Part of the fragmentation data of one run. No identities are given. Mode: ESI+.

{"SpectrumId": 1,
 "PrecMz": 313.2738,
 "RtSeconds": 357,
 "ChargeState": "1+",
 "data": [[55.055, 89], [57.034, 322], [57.071, 1000], [67.055, 141], [69.071, 164], [71.086, 755], [81.070, 245], [83.086, 216], [85.102, 469], [89.060, 67], [95.086, 384], [97.102, 105], [103.076, 56], [109.102, 175], [123.117, 59], [313.274, 110]]}

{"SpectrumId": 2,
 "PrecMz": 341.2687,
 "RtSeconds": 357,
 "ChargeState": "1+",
 "data": [[55.055, 492], [57.071, 266], [67.055, 298], [69.071, 1000], [71.086, 220], [81.070, 574], [83.086, 775], [91.055, 122], [93.070, 143], [95.086, 578], [97.102, 556], [105.070, 134], [107.086, 211], [109.102, 355], [111.117, 175], [119.086, 179], [121.101, 182], [123.117, 154], [133.101, 265], [135.117, 108], [147.117, 172], [161.132, 130]]}

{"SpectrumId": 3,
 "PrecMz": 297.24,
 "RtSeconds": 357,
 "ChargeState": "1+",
 "data": [[55.055, 429], [57.071, 726], [67.055, 719], [69.071, 975], [71.086, 491], [79.055, 233], [81.070, 970], [83.086, 849], [85.102, 230], [93.070, 460], [95.086, 1000], [97.065, 326], [97.102, 525], [107.086, 418], [109.102, 484], [111.081, 148], [121.101, 539], [123.117, 165], [125.096, 133], [135.117, 456], [149.133, 238], [163.148, 123]]}

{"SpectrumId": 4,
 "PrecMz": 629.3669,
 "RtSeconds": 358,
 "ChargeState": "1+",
 "data": [[83.011, 51], [107.047, 106], [107.086, 46], [119.086, 51], [149.058, 196], [166.060, 153], [233.115, 191], [247.130, 99], [301.178, 98], [305.137, 87], [309.183, 105], [369.203, 460], [377.197, 45], [377.245, 149], [427.243, 97], [429.224, 608], [437.267, 906], [438.268, 132], [475.317, 49], [497.288, 1000], [498.291, 107], [519.308, 44]]}

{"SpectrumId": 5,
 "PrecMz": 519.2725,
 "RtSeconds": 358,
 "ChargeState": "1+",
 "data": [[63.934, 117], [120.018, 223], [133.026, 38], [134.034, 105], [161.057, 9], [188.081, 25], [189.089, 16], [217.048, 9], [218.055, 118], [219.062, 11], [231.063, 60], [257.152, 10], [258.087, 47], [286.118, 9], [287.127, 48], [299.127, 10], [355.189, 26], [475.282, 151], [476.288, 16], [491.275, 48], [501.259, 53], [519.272, 1000]]}

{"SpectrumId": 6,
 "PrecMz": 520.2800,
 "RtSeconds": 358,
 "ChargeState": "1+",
 "data": [[120.018, 708], [121.022, 45], [133.026, 104], [134.034, 236], [161.057, 37], [189.088, 62], [217.048, 49], [218.055, 237], [219.060, 69], [231.063, 171], [257.152, 43], [258.086, 96], [286.118, 41], [287.126, 126], [355.190, 57], [475.282, 264], [476.285, 185], [491.279, 72], [492.283, 46], [501.261, 112], [502.264, 54], [520.275, 1000]]}

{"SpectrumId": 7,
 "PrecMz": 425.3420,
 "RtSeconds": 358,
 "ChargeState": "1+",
 "data": [[81.070, 279], [85.065, 723], [95.086, 738], [107.086, 617], [109.102, 859], [119.086, 436], [121.101, 620], [123.117, 397], [133.101, 1000], [135.117, 566], [145.101, 478], [147.117, 497], [149.133, 346], [159.117, 459], [161.133, 751], [163.148, 330], [173.133, 354], [175.148, 385], [187.148, 558], [189.164, 291], [201.164, 515], [205.159, 287]]}

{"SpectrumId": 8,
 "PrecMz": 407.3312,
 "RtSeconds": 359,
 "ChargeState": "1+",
 "data": [[85.065, 495], [95.086, 715], [105.070, 418], [107.086, 665], [109.102, 743], [119.086, 545], [121.101, 795], [133.101, 521], [135.117, 441], [145.101, 1000], [147.117, 624], [159.117, 626], [161.132, 786], [173.132, 464], [175.148, 502], [187.148, 845], [189.164, 463], [201.164, 980], [203.180, 485], [205.159, 692], [215.179, 361], [407.331, 640]]}

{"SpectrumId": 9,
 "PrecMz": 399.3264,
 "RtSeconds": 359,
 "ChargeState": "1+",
 "data": [[81.070, 412], [95.086, 604], [107.086, 485], [109.102, 537], [119.086, 435], [121.102, 615], [133.101, 1000], [135.117, 381], [145.101, 256], [147.117, 629], [149.133, 475], [159.117, 367], [161.133, 585], [163.148, 347], [173.133, 251], [175.148, 392], [187.148, 345], [193.159, 244], [201.164, 435], [215.180, 259], [296.295, 243], [381.316, 525]]}

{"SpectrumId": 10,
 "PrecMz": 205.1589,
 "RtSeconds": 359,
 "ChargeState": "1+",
 "data": [[69.071, 107], [81.070, 181], [85.065, 87], [91.055, 100], [93.070, 188], [95.086, 251], [105.070, 369], [107.086, 254], [109.102, 302], [119.086, 86], [121.101, 402], [123.117, 132], [133.101, 1000], [135.117, 201], [145.101, 146], [147.117, 80], [149.133, 351], [159.117, 90], [161.060, 80], [163.148, 108], [187.148, 133], [205.159, 120]]}

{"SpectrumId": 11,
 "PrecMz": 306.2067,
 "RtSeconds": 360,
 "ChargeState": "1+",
 "data": [[69.071, 170], [154.050, 1000], [162.055, 68], [168.066, 383], [182.081, 115], [196.097, 264], [222.113, 199], [236.128, 43], [306.207, 807]]}

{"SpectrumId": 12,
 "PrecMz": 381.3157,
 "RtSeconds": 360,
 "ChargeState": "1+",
 "data": [[81.070, 604], [93.070, 398], [95.086, 925], [107.086, 849], [109.102, 1000], [119.086, 545], [121.101, 828], [123.117, 367], [133.101, 709], [135.117, 529], [147.117, 645], [149.133, 562], [159.117, 488], [161.133, 673], [163.148, 584], [173.133, 454], [175.148, 602], [187.148, 397], [189.164, 588], [201.164, 454], [363.305, 314], [381.316, 413]]}

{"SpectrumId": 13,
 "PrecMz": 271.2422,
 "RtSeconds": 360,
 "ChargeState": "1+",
 "data": [[69.070, 182], [81.070, 336], [93.070, 184], [95.086, 521], [105.070, 185], [107.086, 347], [109.101, 935], [119.086, 290], [121.101, 362], [123.117, 336], [133.101, 240], [135.117, 188], [147.117, 295], [149.132, 498], [159.117, 193], [161.132, 458], [163.148, 461], [175.148, 352], [187.148, 228], [201.164, 346], [215.179, 348], [271.242, 1000]]}

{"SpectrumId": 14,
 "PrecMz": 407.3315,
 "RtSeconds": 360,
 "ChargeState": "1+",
 "data": [[81.070, 408], [85.065, 466], [93.070, 365], [95.086, 835], [107.086, 729], [109.101, 824], [119.086, 610], [121.101, 826], [133.101, 520], [135.117, 393], [145.101, 1000], [147.117, 599], [159.117, 636], [161.132, 699], [173.132, 425], [175.148, 540], [187.148, 792], [189.164, 373], [201.164, 908], [203.180, 366], [205.159, 679], [407.329, 430]]}

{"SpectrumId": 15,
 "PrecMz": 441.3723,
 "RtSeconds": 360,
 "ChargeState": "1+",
 "data": [[69.070, 356], [81.070, 459], [95.086, 907], [107.086, 579], [109.101, 1000], [111.117, 267], [119.086, 348], [121.101, 661], [123.117, 823], [133.101, 423], [135.117, 478], [137.132, 453], [147.117, 406], [149.133, 361], [159.117, 255], [161.132, 336], [163.148, 382], [165.127, 507], [175.148, 286], [177.164, 257], [189.164, 238], [191.179, 234]]}

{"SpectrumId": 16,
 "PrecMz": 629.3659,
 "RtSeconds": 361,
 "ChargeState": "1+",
 "data": [[83.011, 101], [107.047, 302], [149.058, 189], [166.060, 439], [173.094, 86], [233.115, 407], [247.130, 110], [295.204, 84], [301.179, 149], [305.137, 184], [315.193, 159], [367.224, 45], [369.203, 138], [377.245, 742], [378.249, 75], [383.256, 46], [395.256, 85], [429.223, 217], [437.266, 1000], [438.268, 116], [497.287, 455], [498.292, 46]]}

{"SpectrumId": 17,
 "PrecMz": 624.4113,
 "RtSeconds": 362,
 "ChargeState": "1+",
 "data": [[63.933, 295], [67.055, 363], [69.070, 219], [79.055, 439], [81.070, 796], [91.055, 474], [93.070, 910], [95.050, 318], [95.086, 665], [105.070, 670], [107.086, 1000], [109.101, 343], [119.086, 506], [121.101, 303], [125.096, 287], [131.086, 273], [133.101, 461], [135.117, 254], [143.085, 271], [145.101, 460], [157.101, 249], [159.117, 224]]}

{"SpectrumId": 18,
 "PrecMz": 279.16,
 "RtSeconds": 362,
 "data": [[55.055, 42], [57.071, 277], [67.055, 188], [69.071, 54], [79.055, 52], [81.071, 224], [93.070, 90], [94.074, 48], [95.086, 244], [107.086, 77], [109.102, 100], [121.102, 51], [149.023, 1000]]}

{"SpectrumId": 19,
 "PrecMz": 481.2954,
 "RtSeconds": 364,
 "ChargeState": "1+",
 "data": [[79.055, 379], [81.070, 648], [93.070, 825], [95.086, 513], [105.070, 343], [107.086, 438], [119.086, 442], [121.102, 280], [123.081, 272], [125.060, 1000], [125.096, 313], [131.086, 246], [133.101, 368], [137.096, 677], [145.101, 305], [149.096, 397], [157.102, 260], [159.117, 276], [203.143, 588], [215.143, 622], [217.159, 437], [229.123, 242]]}

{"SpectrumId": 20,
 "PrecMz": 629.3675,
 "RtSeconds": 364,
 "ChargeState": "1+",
 "data": [[83.011, 188], [107.047, 1000], [149.057, 153], [161.057, 146], [166.060, 596], [173.094, 158], [179.068, 57], [193.084, 67], [233.115, 424], [245.115, 149], [247.130, 286], [301.177, 245], [305.137, 406], [309.183, 203], [315.192, 260], [343.188, 69], [359.182, 61], [369.203, 763], [383.255, 172], [429.225, 744], [437.264, 125], [477.296, 81]]}

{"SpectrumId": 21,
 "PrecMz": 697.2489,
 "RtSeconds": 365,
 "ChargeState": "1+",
 "data": [[64.002, 102], [121.065, 113], [163.039, 103], [425.086, 211], [469.152, 229], [491.171, 217], [517.187, 202], [519.161, 246], [545.180, 321], [547.199, 118], [551.191, 437], [561.178, 179], [563.191, 688], [564.194, 134], [577.206, 497], [579.186, 1000], [580.188, 141], [595.217, 607], [596.221, 99], [605.202, 407], [623.213, 137], [637.227, 106]]}

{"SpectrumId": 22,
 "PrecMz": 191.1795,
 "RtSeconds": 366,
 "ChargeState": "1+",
 "data": [[55.055, 39], [57.071, 54], [67.055, 38], [69.071, 235], [79.055, 34], [81.070, 87], [83.086, 169], [93.070, 179], [95.086, 589], [97.102, 93], [107.086, 357], [109.102, 552], [121.101, 574], [123.117, 79], [135.117, 847], [136.120, 51], [149.133, 478], [191.180, 1000]]}

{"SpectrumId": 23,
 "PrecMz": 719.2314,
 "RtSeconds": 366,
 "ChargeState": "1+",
 "data": [[52.053, 15], [72.060, 13], [142.987, 14], [171.811, 13], [251.090, 97], [342.108, 25], [355.390, 15], [358.293, 15], [407.116, 25], [491.131, 59], [515.321, 86], [659.211, 160], [710.290, 18], [719.232, 1000]]}

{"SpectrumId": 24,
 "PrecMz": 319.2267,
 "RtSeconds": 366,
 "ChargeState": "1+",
 "data": [[95.086, 151], [109.101, 74], [121.101, 76], [135.117, 133], [149.133, 56], [191.179, 1000], [192.183, 75]]}

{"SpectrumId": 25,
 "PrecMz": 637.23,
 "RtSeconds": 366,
 "data": [[93.070, 44], [121.065, 130], [121.102, 33], [423.108, 73], [457.150, 70], [483.129, 181], [489.192, 39], [517.186, 172], [549.217, 109], [563.191, 92], [577.206, 777], [578.210, 108], [637.228, 1000]]}

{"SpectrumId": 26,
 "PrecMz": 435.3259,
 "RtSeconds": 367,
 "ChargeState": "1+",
 "data": [[69.071, 409], [81.070, 684], [93.070, 415], [95.086, 1000], [105.070, 430], [107.086, 800], [109.102, 890], [119.086, 613], [121.101, 867], [123.117, 621], [133.101, 586], [135.081, 601], [135.117, 585], [145.101, 558], [147.117, 761], [149.096, 437], [159.117, 600], [161.133, 403], [173.133, 443], [199.148, 358], [201.164, 444], [435.328, 518]]}

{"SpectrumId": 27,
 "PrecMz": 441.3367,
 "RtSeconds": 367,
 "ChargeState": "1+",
 "data": [[81.070, 677], [85.065, 444], [93.070, 368], [95.086, 1000], [107.086, 645], [109.102, 773], [119.086, 550], [121.101, 900], [123.117, 539], [125.096, 500], [133.101, 818], [135.117, 555], [145.101, 496], [147.117, 489], [149.132, 388], [151.112, 375], [159.117, 553], [161.133, 539], [173.133, 428], [175.148, 481], [187.149, 402], [201.164, 385]]}

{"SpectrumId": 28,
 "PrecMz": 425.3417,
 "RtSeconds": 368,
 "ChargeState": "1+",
 "data": [[81.071, 445], [93.070, 368], [95.086, 1000], [105.070, 370], [107.086, 689], [109.102, 758], [119.086, 688], [121.102, 750], [123.117, 431], [133.101, 688], [135.117, 556], [145.101, 407], [147.117, 602], [149.133, 441], [159.117, 407], [161.133, 600], [173.133, 396], [175.149, 399], [189.164, 451], [201.164, 742], [203.180, 900], [217.195, 382]]}

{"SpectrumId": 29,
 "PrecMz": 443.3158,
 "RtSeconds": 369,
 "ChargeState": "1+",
 "data": [[81.070, 537], [95.086, 909], [107.086, 853], [109.101, 726], [119.086, 596], [121.101, 1000], [123.117, 516], [125.096, 565], [133.101, 958], [135.117, 576], [145.101, 669], [147.117, 910], [149.132, 542], [159.117, 562], [161.132, 524], [171.117, 581], [173.132, 517], [175.148, 589], [185.132, 461], [187.148, 364], [189.164, 466], [199.148, 541]]}

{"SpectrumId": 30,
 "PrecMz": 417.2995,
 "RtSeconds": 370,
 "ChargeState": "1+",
 "data": [[81.070, 511], [85.065, 1000], [95.086, 560], [107.086, 497], [109.101, 475], [119.086, 983], [121.101, 451], [123.117, 544], [133.101, 427], [135.117, 518], [145.101, 462], [147.117, 745], [149.133, 509], [161.133, 987], [163.148, 688], [173.133, 445], [187.148, 710], [199.148, 648], [201.164, 606], [207.138, 573], [297.279, 480], [381.279, 423]]}

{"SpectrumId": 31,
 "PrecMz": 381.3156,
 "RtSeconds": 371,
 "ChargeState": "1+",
 "data": [[81.070, 784], [93.070, 579], [95.086, 1000], [107.086, 926], [109.102, 618], [119.086, 687], [121.101, 690], [133.101, 688], [135.117, 629], [145.101, 467], [147.117, 484], [149.133, 502], [159.117, 563], [161.132, 736], [163.148, 616], [173.133, 474], [175.148, 670], [187.148, 466], [199.148, 484], [201.164, 607], [213.164, 502], [227.180, 527]]}

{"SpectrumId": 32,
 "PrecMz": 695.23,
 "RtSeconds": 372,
 "data": [[64.096, 72], [163.039, 66], [407.113, 45], [467.134, 114], [483.144, 63], [501.152, 55], [515.170, 113], [517.145, 160], [533.179, 56], [543.165, 194], [549.173, 44], [551.156, 48], [561.175, 247], [575.192, 221], [577.170, 1000], [578.174, 126], [593.202, 262], [603.185, 209], [604.184, 45], [621.196, 140], [635.211, 109], [653.224, 73]]}

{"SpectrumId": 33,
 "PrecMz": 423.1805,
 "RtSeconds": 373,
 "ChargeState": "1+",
 "data": [[69.070, 67], [81.070, 84], [93.070, 70], [95.086, 150], [107.086, 121], [109.102, 121], [119.086, 81], [121.101, 123], [123.117, 85], [133.101, 102], [147.117, 76], [159.117, 84], [161.132, 84], [305.116, 142], [333.112, 847], [334.115, 108], [345.112, 73], [351.123, 837], [352.126, 118], [387.159, 182], [405.170, 385], [423.180, 1000]]}

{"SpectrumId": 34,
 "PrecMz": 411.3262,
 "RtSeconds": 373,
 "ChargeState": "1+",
 "data": [[81.070, 375], [95.086, 868], [107.086, 601], [109.102, 569], [119.086, 495], [121.101, 604], [123.117, 333], [133.101, 550], [135.117, 531], [147.117, 552], [149.133, 381], [161.133, 771], [163.148, 315], [175.148, 392], [177.164, 277], [189.128, 248], [189.164, 504], [191.179, 267], [201.164, 356], [203.180, 1000], [217.195, 411], [411.326, 246]]}

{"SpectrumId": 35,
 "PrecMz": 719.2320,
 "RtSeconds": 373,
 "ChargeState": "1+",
 "data": [[389.107, 58], [515.319, 1000], [516.324, 63], [557.332, 78], [719.232, 155]]}

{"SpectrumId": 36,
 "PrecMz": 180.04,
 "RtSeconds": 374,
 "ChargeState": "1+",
 "data": [[177.018, 1000], [178.022, 190], [180.037, 666]]}

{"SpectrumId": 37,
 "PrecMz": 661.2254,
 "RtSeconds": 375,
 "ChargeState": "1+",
 "data": [[573.175, 16], [601.204, 348], [602.208, 26], [661.225, 1000]]}

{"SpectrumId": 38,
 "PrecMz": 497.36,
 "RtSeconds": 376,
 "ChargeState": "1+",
 "data": [[81.070, 433], [93.070, 335], [95.086, 720], [105.070, 318], [107.086, 572], [109.102, 710], [119.086, 437], [121.101, 827], [123.117, 442], [133.101, 606], [135.117, 394], [137.096, 1000], [145.101, 311], [147.117, 493], [149.096, 479], [159.117, 337], [161.132, 436], [173.133, 342], [187.148, 277], [201.164, 309], [203.179, 294], [497.359, 844]]}

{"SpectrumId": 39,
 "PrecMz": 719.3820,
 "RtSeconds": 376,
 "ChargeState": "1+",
 "data": [[389.105, 60], [515.319, 909], [516.324, 107], [719.382, 1000]]}

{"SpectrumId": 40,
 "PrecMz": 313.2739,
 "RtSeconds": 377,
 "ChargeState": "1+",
 "data": [[55.055, 116], [57.034, 283], [57.071, 1000], [67.055, 164], [69.071, 194], [71.086, 789], [81.070, 269], [83.086, 203], [85.102, 457], [89.060, 62], [95.086, 412], [97.102, 141], [109.101, 171], [123.117, 66], [218.868, 102], [308.899, 59], [313.273, 102]]}

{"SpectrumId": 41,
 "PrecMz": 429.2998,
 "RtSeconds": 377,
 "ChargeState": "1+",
 "data": [[81.070, 524], [95.086, 790], [107.086, 643], [109.101, 711], [119.086, 441], [121.101, 1000], [123.117, 420], [125.096, 438], [133.101, 499], [135.117, 523], [145.101, 385], [147.117, 575], [149.133, 762], [157.101, 380], [159.117, 465], [161.132, 764], [173.132, 331], [175.148, 826], [187.148, 479], [189.164, 634], [215.179, 374], [383.293, 402]]}

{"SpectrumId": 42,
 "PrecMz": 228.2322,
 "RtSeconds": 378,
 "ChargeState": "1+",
 "data": [[57.071, 90], [69.071, 18], [71.086, 44], [74.061, 50], [81.070, 10], [83.086, 15], [85.102, 18], [88.076, 212], [95.086, 14], [97.102, 9], [100.076, 10], [102.092, 129], [116.107, 42], [130.123, 17], [165.054, 10], [228.232, 1000]]}

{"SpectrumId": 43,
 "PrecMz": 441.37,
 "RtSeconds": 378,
 "data": [[69.071, 358], [81.070, 598], [93.070, 328], [95.086, 1000], [105.070, 328], [107.086, 711], [109.102, 876], [119.086, 450], [121.101, 902], [123.117, 462], [133.101, 760], [135.117, 676], [145.101, 325], [147.117, 534], [149.132, 407], [159.117, 407], [161.132, 536], [173.133, 399], [175.148, 401], [187.148, 424], [189.164, 302], [201.164, 366]]}

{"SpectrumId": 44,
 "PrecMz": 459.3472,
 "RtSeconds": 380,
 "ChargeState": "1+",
 "data": [[69.070, 267], [81.070, 461], [83.086, 196], [93.070, 312], [95.086, 568], [105.070, 270], [107.086, 547], [109.101, 568], [119.086, 292], [121.101, 848], [123.117, 419], [133.101, 380], [135.117, 423], [137.132, 448], [145.101, 196], [147.117, 389], [149.133, 324], [159.117, 279], [161.132, 307], [165.127, 979], [189.164, 252], [193.122, 1000]]}

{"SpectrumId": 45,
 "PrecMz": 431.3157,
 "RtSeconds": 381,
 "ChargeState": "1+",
 "data": [[69.071, 281], [81.070, 368], [83.086, 231], [93.070, 334], [95.086, 736], [99.044, 275], [107.086, 900], [109.102, 560], [119.086, 416], [121.101, 1000], [123.117, 395], [133.101, 614], [135.117, 934], [147.117, 615], [149.132, 323], [159.117, 281], [161.133, 239], [163.112, 285], [167.107, 304], [177.127, 488], [181.122, 254], [195.138, 404]]}

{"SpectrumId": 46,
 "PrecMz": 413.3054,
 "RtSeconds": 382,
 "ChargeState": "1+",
 "data": [[69.071, 368], [81.070, 899], [83.050, 317], [93.070, 715], [95.086, 1000], [105.070, 489], [107.086, 865], [109.102, 611], [119.086, 738], [121.101, 851], [123.117, 355], [133.101, 880], [135.117, 477], [145.102, 470], [147.117, 836], [149.133, 415], [159.117, 582], [161.133, 555], [163.112, 411], [171.117, 343], [173.132, 375], [175.112, 523]]}

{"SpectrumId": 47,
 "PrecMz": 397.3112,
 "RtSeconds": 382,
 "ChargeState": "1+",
 "data": [[81.070, 372], [93.070, 256], [95.086, 559], [99.081, 255], [105.070, 261], [107.086, 460], [109.101, 480], [119.086, 368], [121.101, 604], [133.101, 1000], [135.117, 437], [145.101, 313], [147.117, 608], [149.133, 387], [159.117, 415], [161.132, 491], [173.132, 294], [175.148, 352], [187.148, 337], [201.164, 420], [215.179, 224], [379.300, 350]]}

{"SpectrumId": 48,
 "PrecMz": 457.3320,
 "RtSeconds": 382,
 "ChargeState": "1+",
 "data": [[69.071, 357], [81.070, 851], [93.070, 413], [95.086, 905], [107.086, 922], [109.102, 1000], [119.086, 572], [121.101, 933], [123.117, 604], [133.101, 718], [135.117, 667], [145.101, 426], [147.117, 763], [149.132, 493], [159.117, 536], [161.132, 575], [173.133, 483], [175.148, 467], [187.148, 387], [189.165, 401], [201.164, 405], [217.159, 384]]}

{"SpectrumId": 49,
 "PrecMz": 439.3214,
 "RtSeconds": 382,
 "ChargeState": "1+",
 "data": [[81.070, 378], [95.086, 617], [107.086, 476], [109.102, 421], [119.086, 369], [121.101, 482], [133.101, 375], [135.080, 366], [145.101, 298], [147.117, 403], [149.096, 399], [149.132, 339], [159.117, 359], [161.096, 353], [161.132, 365], [173.132, 310], [177.127, 437], [185.132, 322], [187.148, 302], [203.143, 1000], [217.159, 407], [439.317, 382]]}

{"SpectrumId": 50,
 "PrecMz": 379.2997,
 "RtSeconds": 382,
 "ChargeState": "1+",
 "data": [[81.070, 493], [95.086, 662], [107.086, 569], [109.101, 587], [119.086, 445], [121.101, 496], [133.101, 787], [135.117, 341], [145.101, 448], [147.117, 485], [149.132, 285], [159.117, 542], [161.133, 417], [173.132, 499], [175.148, 376], [187.148, 463], [199.148, 316], [201.164, 559], [213.164, 277], [215.179, 380], [361.289, 270], [379.300, 1000]]}

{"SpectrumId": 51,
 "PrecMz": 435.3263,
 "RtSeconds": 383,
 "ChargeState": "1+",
 "data": [[81.070, 683], [93.070, 544], [95.086, 1000], [105.070, 514], [107.086, 900], [109.101, 596], [119.086, 604], [121.102, 729], [123.117, 632], [133.101, 712], [135.081, 933], [135.117, 504], [137.096, 994], [145.101, 609], [147.117, 556], [157.101, 463], [159.117, 756], [161.133, 469], [171.117, 433], [173.133, 594], [199.148, 522], [435.329, 456]]}

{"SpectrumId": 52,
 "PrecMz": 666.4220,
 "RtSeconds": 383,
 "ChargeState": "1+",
 "data": [[67.055, 473], [69.071, 315], [79.055, 398], [81.070, 722], [91.055, 585], [93.070, 1000], [95.086, 682], [105.070, 794], [107.086, 915], [109.102, 576], [119.086, 562], [121.101, 381], [131.086, 494], [133.101, 483], [135.117, 323], [143.086, 398], [145.101, 471], [147.117, 245], [157.101, 376], [159.117, 361], [169.101, 221], [183.117, 243]]}

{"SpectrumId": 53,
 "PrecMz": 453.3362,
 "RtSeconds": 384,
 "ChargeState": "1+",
 "data": [[64.004, 625], [81.070, 566], [93.070, 440], [95.086, 882], [107.086, 811], [109.101, 607], [119.086, 644], [121.101, 1000], [133.101, 763], [135.080, 784], [135.117, 411], [145.101, 591], [147.117, 914], [159.117, 725], [161.096, 412], [161.132, 802], [173.133, 563], [175.112, 897], [175.148, 546], [187.148, 538], [201.164, 441], [203.143, 663]]}

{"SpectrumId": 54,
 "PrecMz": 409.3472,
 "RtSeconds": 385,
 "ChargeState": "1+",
 "data": [[81.070, 709], [93.070, 240], [95.086, 1000], [107.086, 574], [109.102, 922], [119.086, 462], [121.101, 635], [123.117, 449], [133.101, 496], [135.117, 479], [145.101, 260], [147.117, 401], [149.133, 354], [159.117, 281], [161.132, 365], [173.133, 321], [175.148, 301], [187.148, 313], [189.164, 339], [193.159, 270], [201.164, 288], [203.180, 239]]}

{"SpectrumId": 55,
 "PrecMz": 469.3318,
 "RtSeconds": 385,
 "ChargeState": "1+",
 "data": [[81.070, 633], [85.065, 255], [93.070, 201], [95.086, 429], [107.086, 283], [109.102, 438], [119.086, 231], [121.101, 352], [133.101, 446], [135.117, 240], [145.102, 223], [147.117, 300], [149.133, 211], [159.117, 252], [161.133, 215], [173.133, 271], [175.148, 189], [187.148, 183], [199.148, 185], [267.210, 254], [293.227, 183], [311.237, 1000]]}

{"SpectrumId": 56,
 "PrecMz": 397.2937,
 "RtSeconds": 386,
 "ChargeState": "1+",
 "data": [[55.055, 413], [57.034, 223], [57.071, 120], [63.946, 112], [67.055, 661], [69.071, 678], [79.055, 176], [81.070, 1000], [83.086, 541], [91.055, 123], [93.070, 325], [95.086, 935], [97.102, 361], [107.086, 267], [109.101, 505], [119.086, 142], [121.101, 286], [123.117, 233], [133.101, 203], [135.117, 227], [147.117, 164], [149.132, 135]]}

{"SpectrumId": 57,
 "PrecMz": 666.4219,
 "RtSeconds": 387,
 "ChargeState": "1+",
 "data": [[67.055, 354], [69.071, 273], [79.055, 350], [81.070, 645], [91.055, 484], [93.070, 1000], [95.086, 540], [105.070, 744], [107.086, 858], [109.102, 477], [119.086, 614], [121.101, 322], [131.086, 382], [133.101, 462], [135.117, 377], [143.086, 364], [145.101, 530], [147.117, 268], [157.101, 490], [159.117, 443], [171.117, 296], [183.117, 328]]}

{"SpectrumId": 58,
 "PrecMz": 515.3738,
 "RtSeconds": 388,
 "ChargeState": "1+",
 "data": [[81.070, 659], [83.086, 455], [95.086, 1000], [107.086, 583], [109.101, 828], [119.086, 508], [121.101, 896], [123.117, 358], [133.101, 853], [135.117, 596], [147.117, 618], [149.133, 459], [159.117, 415], [161.133, 589], [173.133, 393], [175.148, 500], [177.164, 418], [187.148, 415], [189.163, 377], [193.158, 377], [201.163, 413], [205.159, 382]]}

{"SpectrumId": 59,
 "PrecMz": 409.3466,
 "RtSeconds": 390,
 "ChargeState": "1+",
 "data": [[81.071, 512], [93.070, 318], [95.086, 1000], [107.086, 752], [109.102, 949], [119.086, 498], [121.102, 978], [123.117, 453], [133.101, 811], [135.117, 663], [147.117, 627], [149.133, 408], [159.117, 382], [161.133, 441], [163.148, 306], [173.133, 453], [175.148, 435], [177.164, 548], [187.148, 411], [189.164, 656], [203.180, 424], [231.175, 423]]}

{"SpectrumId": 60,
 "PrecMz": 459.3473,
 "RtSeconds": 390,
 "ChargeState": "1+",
 "data": [[81.070, 202], [85.065, 458], [95.086, 313], [107.086, 309], [109.102, 340], [121.101, 283], [123.117, 1000], [133.101, 297], [135.117, 604], [137.132, 226], [149.133, 443], [161.132, 231], [163.148, 428], [187.148, 233], [189.164, 312], [193.159, 257], [201.164, 250], [205.159, 247], [337.289, 268], [355.299, 233], [381.316, 226], [399.326, 846]]}

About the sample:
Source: Euphorbiaceae
MS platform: Q-Exactive Plus
Preparation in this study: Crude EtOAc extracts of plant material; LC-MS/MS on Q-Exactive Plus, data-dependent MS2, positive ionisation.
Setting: New Caledonia
Method: Q-Exactive Plus, ddMS2, positive mode
Material: plant crude extract
Extract: ethyl acetate
Study: New Caledonian Euphorbiaceae part2
